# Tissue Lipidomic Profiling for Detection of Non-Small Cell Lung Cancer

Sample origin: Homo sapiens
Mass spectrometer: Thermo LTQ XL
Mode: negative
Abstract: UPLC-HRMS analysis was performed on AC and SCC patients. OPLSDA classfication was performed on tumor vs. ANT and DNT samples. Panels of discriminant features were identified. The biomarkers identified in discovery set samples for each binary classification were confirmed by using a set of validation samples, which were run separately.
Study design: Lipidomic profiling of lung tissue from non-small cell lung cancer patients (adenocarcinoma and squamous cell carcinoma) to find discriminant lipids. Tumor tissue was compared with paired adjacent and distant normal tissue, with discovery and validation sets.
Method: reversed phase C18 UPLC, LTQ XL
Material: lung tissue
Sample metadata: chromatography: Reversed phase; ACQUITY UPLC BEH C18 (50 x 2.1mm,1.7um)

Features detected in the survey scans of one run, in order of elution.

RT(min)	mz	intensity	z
1.63	253.2168	1.5e5	-
1.63	325.1840	1.4e5	-
1.63	1003.6732	1.4e5	-
1.63	123.9007	1.2e5	-
1.63	355.0194	1.1e5	-
1.63	339.1993	1.1e5	-
1.63	159.8684	1.0e5	-
1.63	186.9977	9.7e4	-
1.63	437.0219	9.6e4	-
1.63	446.9892	7.9e4	-
1.63	514.9955	7.5e4	-
1.63	537.4159	7.5e4	-
1.63	518.9894	7.1e4	-
1.63	289.0078	7.0e4	-
1.63	274.9930	7.0e4	-
1.63	152.9957	6.6e4	-
1.63	499.0202	6.4e4	-
1.63	331.0009	6.4e4	-
1.63	337.0088	6.3e4	-
1.63	605.0051	6.3e4	-
1.63	174.9976	5.9e4	-
1.63	565.0109	5.7e4	-
1.63	239.0767	5.7e4	-
1.63	530.9892	5.6e4	-
1.63	449.0231	5.6e4	-
1.63	548.9987	5.5e4	-
1.63	102.0182	5.3e4	-
1.65	570.2048	2.4e5	-
1.65	391.2617	2.1e5	-
1.65	606.1820	2.1e5	-
1.65	291.0071	1.8e5	-
1.65	626.2400	1.3e5	-
1.65	154.9915	1.1e5	-
1.65	387.0254	7.7e4	-
1.65	285.2436	7.6e4	-
1.65	426.2902	6.9e4	-
1.65	476.9986	6.4e4	-
1.65	116.9944	6.4e4	-
1.65	387.0069	5.5e4	-
1.65	112.9809	5.2e4	-
1.68	130.8738	2.1e5	-
1.68	648.2216	1.5e5	-
1.68	423.2938	1.4e5	-
1.68	138.9056	1.4e5	-
1.68	110.9743	1.2e5	-
1.68	124.8844	1.2e5	-
1.68	313.2384	1.0e5	-
1.68	168.8743	7.9e4	-
1.68	144.0191	6.9e4	-
1.68	511.0014	6.8e4	-
1.68	212.9953	6.6e4	-
1.68	160.8473	6.3e4	-
1.68	492.9925	5.8e4	-
1.71	571.0934	1.7e5	-
1.71	409.0986	1.4e5	-
1.71	567.0877	1.4e5	1
1.71	174.8639	1.3e5	-
1.71	127.8689	1.1e5	-
1.71	551.0326	7.5e4	-
1.71	428.1125	6.9e4	-
1.71	432.1239	6.6e4	-
1.71	513.0171	5.4e4	-
1.71	270.7785	5.3e4	-
1.71	167.8877	4.8e4	-
1.74	507.1207	1.2e5	-
1.74	561.0643	9.6e4	-
1.74	160.8480	6.9e4	-
1.74	587.0146	6.5e4	-
1.74	457.0107	4.3e4	-
1.76	552.3669	2.7e5	1
1.76	228.7981	1.3e5	-
1.76	492.1082	7.5e4	-
1.76	490.1110	7.4e4	-
1.76	160.8355	6.9e4	-
1.76	172.8290	6.8e4	-
1.76	165.8907	6.6e4	-
1.76	162.8323	6.6e4	-
1.76	601.1602	6.1e4	-
1.76	282.9809	5.3e4	-
1.76	227.0766	5.3e4	-
1.76	156.0556	4.4e4	-
1.79	197.8070	2.2e5	-
1.79	195.8100	1.7e5	-
1.79	199.8041	1.2e5	-
1.79	206.9876	8.8e4	-
1.79	205.8389	6.4e4	-
1.79	207.8360	6.3e4	-
1.79	160.0506	5.3e4	-
1.79	729.1857	5.3e4	-
1.79	459.0079	5.1e4	-
1.79	392.9801	4.9e4	-
1.79	328.8266	4.2e4	-
1.82	445.3324	1.0e5	-
1.82	435.2879	7.7e4	-
1.82	665.1727	6.4e4	-
1.82	516.9925	4.5e4	-
1.82	564.9922	4.3e4	-
1.85	549.0171	4.8e4	-
1.85	130.0497	4.0e4	-
1.88	129.0544	4.4e4	-
1.90	305.2484	2.6e5	1
1.90	403.2627	2.0e5	1
1.90	130.0398	1.3e5	-
1.90	431.1209	1.0e5	-
1.90	197.9623	8.3e4	-
1.90	258.9807	7.6e4	-
1.90	133.0395	7.6e4	-
1.90	488.9984	7.2e4	-
1.90	582.3773	7.0e4	-
1.90	467.3740	6.6e4	-
1.90	148.0603	4.9e4	-
1.90	562.9949	4.0e4	-
1.93	532.3017	1.4e5	-
1.93	564.2392	1.3e5	-
1.93	326.8298	1.3e5	-
1.93	610.2448	9.6e4	-
1.93	228.9895	8.5e4	-
1.93	437.3036	7.9e4	-
1.93	287.0121	4.8e4	-
1.93	261.8126	4.4e4	-
1.93	469.0106	4.4e4	-
1.93	559.0017	3.9e4	-
1.93	538.9950	3.7e4	-
1.96	490.3301	1.4e5	-
1.96	552.3309	1.1e5	-
1.96	249.9777	9.2e4	-
1.96	578.3461	6.4e4	-
1.96	274.9761	4.9e4	-
1.99	178.9765	5.3e4	-
1.99	218.9054	4.9e4	-
2.02	262.8063	8.2e4	-
2.02	316.8009	7.5e4	-
2.02	494.3250	7.0e4	-
2.02	199.8860	4.8e4	-
2.02	146.9645	4.6e4	-
2.02	218.8161	3.4e4	-
2.04	197.8889	1.3e5	-
2.04	242.8519	5.5e4	-
2.07	299.2589	2.6e5	1
2.07	265.8770	1.0e5	-
2.07	318.7979	5.4e4	-
2.07	257.8188	3.8e4	-
2.10	407.3166	7.2e4	-
2.13	275.7838	3.9e4	-
2.16	517.0097	1.1e5	-
2.16	457.1370	6.4e4	-
2.18	645.1305	9.8e4	-
2.18	647.1280	8.2e4	-
2.18	519.0068	7.1e4	-
2.18	250.8837	4.9e4	-
2.18	256.7715	4.4e4	-
2.21	315.0749	2.1e5	-
2.21	223.0277	1.9e5	-
2.21	297.0469	1.7e5	-
2.21	149.0084	1.3e5	-
2.21	537.0643	1.2e5	-
2.21	527.0347	1.1e5	-
2.21	166.0394	9.0e4	-
2.21	529.0321	7.6e4	-
2.21	148.0504	6.7e4	-
2.21	310.9949	5.2e4	-
2.21	192.9279	4.7e4	-
2.24	391.1344	2.6e5	-
2.24	401.1627	2.0e5	-
2.24	547.0934	1.6e5	-
2.24	326.9032	9.9e4	-
2.24	153.8988	9.0e4	-
2.24	144.0555	8.2e4	-
2.24	393.1314	6.7e4	-
2.24	418.0712	6.2e4	-
2.24	416.0746	6.1e4	-
2.24	145.9406	5.7e4	-
2.24	529.0109	5.2e4	-
2.24	583.0019	5.1e4	-
2.24	429.0167	4.4e4	-
2.24	321.0157	4.3e4	-
2.27	258.9156	1.5e5	-
2.27	193.8761	9.0e4	-
2.27	149.8862	8.9e4	-
2.27	146.9600	8.4e4	-
2.27	340.8353	8.2e4	-
2.27	394.8905	7.8e4	-
2.27	190.9926	7.7e4	-
2.27	267.0054	6.7e4	-
2.27	342.9997	6.5e4	-
2.27	367.2639	6.1e4	-
2.27	507.0076	5.0e4	-
2.27	210.9986	4.8e4	-
2.27	549.0169	4.6e4	-
2.27	547.0201	4.6e4	-
2.27	150.0008	4.6e4	-
2.27	167.8878	4.5e4	-
2.27	251.0920	4.3e4	-
2.30	491.3199	2.1e5	1
2.30	320.8861	1.2e5	-
2.30	168.8744	8.3e4	-
2.30	434.1401	7.3e4	-
2.30	162.8451	6.7e4	-
2.30	411.1147	6.2e4	-
2.30	329.0030	6.2e4	-
2.30	189.9306	5.8e4	-
2.30	619.0222	5.7e4	-
2.30	513.0175	5.3e4	-
2.30	305.0226	4.6e4	-
2.30	562.9951	4.6e4	-
2.30	259.8127	4.6e4	-
2.30	281.0025	4.5e4	-
2.30	431.0141	4.4e4	-
2.30	191.9315	4.4e4	-
2.30	414.9827	4.2e4	-
2.30	453.0170	3.8e4	-
2.30	320.9777	3.8e4	-
2.30	338.8585	3.6e4	-
2.32	417.1500	2.7e5	1
2.32	427.1786	2.4e5	-
2.32	563.0797	1.0e5	-
2.32	160.8480	7.8e4	-
2.32	495.1663	7.4e4	-
2.32	444.0872	7.3e4	-
2.32	429.1787	6.0e4	-
2.32	335.0131	5.9e4	-
2.35	596.3932	2.4e5	1
2.35	573.1087	1.6e5	-
2.35	393.2778	8.0e4	-
2.35	430.1272	8.0e4	-
2.35	553.0499	7.2e4	-
2.35	271.0008	6.8e4	-
2.35	478.3302	6.4e4	-
2.35	543.0261	6.3e4	-
2.35	729.1860	5.6e4	-
2.35	493.0109	4.8e4	-
2.35	504.9921	4.7e4	-
2.35	404.8458	4.4e4	-
2.35	287.0120	4.2e4	-
2.35	402.9826	4.2e4	-
2.38	545.0231	5.2e4	-
2.38	272.9802	4.6e4	-
2.38	449.0231	4.5e4	-
2.38	486.9830	4.3e4	-
2.41	506.9890	5.0e4	-
2.43	434.9890	6.8e4	-
2.43	834.5508	5.4e4	-
2.43	460.9864	4.5e4	-
2.43	231.0045	4.3e4	-
2.43	192.9280	3.8e4	-
2.46	316.8743	7.1e4	-
2.46	122.0234	4.3e4	-
2.46	381.0154	3.9e4	-
2.49	534.3563	1.5e5	-
2.49	370.2782	6.1e4	-
2.49	425.0041	5.1e4	-
2.49	255.0056	4.9e4	-
2.49	148.0603	4.1e4	-
2.52	195.8100	2.7e5	-
2.52	214.8793	8.3e4	-
2.52	307.2642	7.0e4	-
2.52	465.3317	5.6e4	-
2.52	215.8370	5.4e4	-
2.52	637.0116	5.4e4	-
2.52	641.1073	5.1e4	-
2.52	281.7935	4.2e4	-
2.52	419.0130	3.9e4	-
2.55	533.2915	2.3e5	1
2.55	199.8041	1.8e5	-
2.55	611.2345	1.5e5	1
2.55	279.7965	1.3e5	-
2.55	520.1394	1.2e5	-
2.55	550.2824	1.1e5	-
2.55	505.3352	1.1e5	1
2.55	210.8666	1.0e5	-
2.55	601.2790	1.0e5	-
2.55	518.1425	1.0e5	-
2.55	679.2215	6.5e4	-
2.55	112.9809	5.7e4	-
2.55	250.7820	4.5e4	-
2.55	579.0083	4.4e4	-
2.55	552.9918	4.3e4	-
2.55	564.9923	4.2e4	-
2.55	225.0610	4.0e4	-
2.57	459.3271	8.0e4	-
2.57	523.2627	5.2e4	-
2.57	494.9892	4.6e4	-
2.57	227.0767	4.6e4	-
2.57	371.0134	4.3e4	-
2.57	322.9775	3.6e4	-
2.60	121.0394	1.7e5	-
2.63	249.8077	2.2e5	-
2.63	472.9857	4.5e4	-
2.66	269.2121	3.7e4	-
2.69	178.9765	4.8e4	-
2.69	162.8447	3.1e4	-
2.71	577.3743	1.8e5	1
2.71	551.3590	5.0e4	-
2.71	383.3528	3.9e4	-
2.74	104.0240	5.6e4	-
2.77	593.4786	4.7e4	-
2.77	250.8837	3.4e4	-
2.80	243.0442	3.6e4	-
2.83	495.3151	1.1e5	-
2.83	582.4136	5.3e4	-
2.83	139.0156	3.0e4	-
2.83	171.1016	2.9e4	-
2.83	296.9794	2.7e4	-
2.86	176.8424	3.7e4	-
2.86	306.7723	3.4e4	-
2.88	219.8449	3.2e4	-
2.91	580.3619	1.2e5	1
2.91	518.3615	9.0e4	-
2.91	446.3310	4.5e4	-
2.91	472.3465	4.0e4	-
2.94	316.8009	5.8e4	-
2.94	255.8219	3.8e4	-
2.94	129.0180	3.0e4	-
2.94	308.7692	2.9e4	-
2.97	330.7941	4.1e4	-
3.00	197.9623	9.8e4	-
3.00	260.7717	3.4e4	-
3.00	267.8741	3.3e4	-
3.00	344.7131	3.3e4	-
3.00	112.9882	3.1e4	-
3.00	242.1759	2.9e4	-
3.00	203.9219	2.4e4	-
3.03	634.4453	5.5e4	-
3.03	257.8189	3.7e4	-
3.03	148.0426	3.0e4	-
3.06	261.8643	4.4e4	-
3.06	206.8539	3.0e4	-
3.06	494.3615	2.7e4	-
3.08	146.9646	4.6e4	-
3.08	199.8860	3.9e4	-
3.08	212.8636	3.4e4	-
3.08	533.1432	3.3e4	-
3.11	443.2475	2.7e5	1
3.11	275.7838	7.4e4	-
3.11	544.3774	7.3e4	-
3.11	327.2904	5.6e4	-
3.11	489.2529	3.6e4	-
3.11	112.9882	3.5e4	-
3.11	162.8449	3.4e4	-
3.11	568.1122	3.0e4	-
3.14	509.3304	1.4e5	1
3.14	607.3852	7.6e4	-
3.14	112.9977	3.7e4	-
3.14	182.0743	2.9e4	-
3.17	636.3752	3.2e4	-
3.26	226.9779	5.4e4	-
3.26	414.9823	3.5e4	-
3.31	719.1494	9.6e4	-
3.31	721.1469	6.9e4	-
3.31	310.8575	4.6e4	-
3.34	223.0278	2.3e5	-
3.34	166.0394	1.4e5	-
3.34	387.0972	1.2e5	-
3.34	314.0777	9.5e4	-
3.34	167.0366	8.5e4	-
3.34	349.0100	5.0e4	-
3.34	301.0087	4.4e4	-
3.34	507.0077	4.1e4	-
3.37	915.5994	2.2e5	1
3.37	191.8542	1.6e5	-
3.37	961.6053	1.1e5	1
3.37	446.1026	6.1e4	-
3.37	305.0225	6.1e4	-
3.37	637.0120	5.5e4	-
3.37	327.0058	5.3e4	-
3.37	564.9925	4.7e4	-
3.37	404.9809	4.6e4	-
3.37	503.0146	4.2e4	-
3.37	462.9831	3.8e4	-
3.39	419.1657	1.9e5	-
3.39	951.5763	1.7e5	1
3.39	432.1431	9.3e4	-
3.39	601.1607	6.5e4	-
3.39	431.1948	6.1e4	-
3.39	444.1058	6.0e4	-
3.39	665.1729	5.9e4	-
3.39	174.9977	5.4e4	-
3.39	528.9926	5.0e4	-
3.39	415.0195	4.5e4	-
3.39	463.0211	4.2e4	-
3.42	429.1942	1.8e5	-
3.42	172.8291	1.4e5	-
3.42	575.1254	1.2e5	-
3.42	326.9032	1.1e5	-
3.42	241.0099	1.1e5	-
3.42	160.8340	9.6e4	-
3.42	174.8640	8.3e4	-
3.42	124.8844	8.3e4	-
3.42	202.9928	7.9e4	-
3.42	421.1623	7.3e4	-
3.42	497.1820	7.2e4	-
3.42	413.1301	6.6e4	-
3.42	242.9430	5.6e4	-
3.42	192.9279	4.9e4	-
3.42	272.9803	4.9e4	-
3.42	487.1529	4.7e4	-
3.42	619.0221	4.6e4	-
3.42	395.0128	4.5e4	-
3.42	337.0290	4.3e4	-
3.42	519.0080	4.3e4	-
